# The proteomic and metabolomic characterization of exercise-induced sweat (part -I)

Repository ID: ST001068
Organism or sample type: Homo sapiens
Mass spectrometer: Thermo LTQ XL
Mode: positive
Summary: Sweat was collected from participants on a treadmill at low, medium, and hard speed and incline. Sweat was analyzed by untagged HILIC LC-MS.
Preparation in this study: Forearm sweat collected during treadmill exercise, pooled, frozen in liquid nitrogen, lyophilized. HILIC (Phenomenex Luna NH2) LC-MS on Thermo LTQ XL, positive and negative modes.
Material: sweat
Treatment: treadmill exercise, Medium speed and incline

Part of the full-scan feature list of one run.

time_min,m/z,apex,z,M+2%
6.44,148.060,2.9e6,1,-
6.44,130.050,1.8e5,-,-
6.45,136.063,2.0e5,-,-
6.45,139.118,1.3e5,-,-
6.50,156.076,9.9e6,1,-
6.50,164.083,1.4e5,-,-
6.51,186.876,1.7e5,-,-
6.51,110.071,2.7e5,-,-
6.52,165.088,3.2e6,-,-
6.53,90.091,2.1e5,-,-
6.53,164.085,1.4e5,-,-
6.55,186.856,1.3e5,-,-
6.56,139.119,1.6e5,-,-
6.57,124.087,1.6e5,-,-
6.58,75.100,1.5e5,-,-
6.60,134.044,8.6e5,-,-
6.60,139.055,5.5e5,-,-
6.63,72.080,1.5e5,-,-
6.64,163.071,1.9e5,-,-
6.67,72.080,1.4e5,-,-
6.70,139.119,1.4e5,-,-
6.75,86.096,1.7e5,-,-
6.76,75.100,1.7e5,-,-
6.78,186.870,1.6e5,-,-
6.78,124.087,1.6e5,-,-
6.81,86.096,1.5e5,-,-
6.81,83.060,1.7e5,-,-
6.81,205.082,3.1e5,-,-
6.83,235.092,2.1e5,-,-
6.83,186.881,1.8e5,-,-
6.85,75.100,1.6e5,-,-
6.86,72.081,1.6e5,-,-
6.86,124.087,1.6e5,-,-
6.88,139.119,1.3e5,-,-
6.89,186.878,1.8e5,-,-
6.90,86.096,1.4e5,-,-
6.92,124.087,1.4e5,-,-
6.95,124.087,1.4e5,-,-
6.96,75.100,1.9e5,-,-
6.98,72.080,1.3e5,-,-
6.98,260.069,2.1e5,-,-
7.00,195.122,2.6e5,-,-
7.01,90.091,1.5e5,-,-
7.01,72.080,1.4e5,-,-
7.02,186.877,1.5e5,-,-
7.04,139.119,1.3e5,-,-
7.04,72.081,1.4e5,-,-
7.04,86.096,1.3e5,-,-
7.06,186.882,1.7e5,-,-
7.07,124.086,1.7e5,-,-
7.09,260.070,2.0e5,-,-
7.13,72.080,1.6e5,-,-
7.14,75.100,1.6e5,-,-
7.15,186.866,1.6e5,-,-
7.15,90.091,1.6e5,-,-
7.17,86.096,1.4e5,-,-
7.19,90.091,1.5e5,-,-
7.20,175.119,1.1e7,1,-
7.20,185.127,6.8e6,-,-
7.20,359.238,5.5e5,-,-
7.20,349.230,3.7e5,-,-
7.21,184.122,2.5e5,-,-
7.22,249.045,1.2e6,-,-
7.25,186.852,1.6e5,-,-
7.27,75.100,1.5e5,-,-
7.28,90.055,2.2e5,-,-
7.28,227.113,1.5e5,-,-
7.29,186.872,2.0e5,-,-
7.30,124.087,1.3e5,-,-
7.31,72.081,1.6e5,-,-
7.32,186.883,1.5e5,-,-
7.33,186.858,2.0e5,-,-
7.33,72.080,1.4e5,-,-
7.35,90.092,1.6e5,-,-
7.35,175.119,6.3e5,-,-
7.35,185.127,4.6e5,-,-
7.36,147.113,5.1e6,1,-
7.36,130.086,5.1e5,-,-
7.36,155.127,7.7e6,-,-
7.36,137.103,6.9e5,-,-
7.36,139.119,1.4e5,-,-
7.37,154.124,2.6e5,-,-
7.37,86.096,1.4e5,-,-
7.38,90.055,2.2e5,-,-
7.38,84.080,1.5e5,-,-
7.40,79.989,6.9e5,-,-
7.40,87.091,2.3e5,-,-
7.43,115.086,1.4e6,-,-
7.43,133.097,8.5e6,1,-
7.43,116.070,1.3e6,-,-
7.43,246.156,1.5e5,-,-
7.43,156.076,1.9e5,-,-
7.44,285.120,2.5e5,-,-
7.44,70.065,2.5e5,-,-
7.46,87.091,1.6e5,-,-
7.47,86.096,1.4e5,-,-
7.49,124.086,1.4e5,-,-
7.50,186.878,1.7e5,-,-
7.50,90.091,1.8e5,-,-
7.53,213.098,2.1e5,-,-
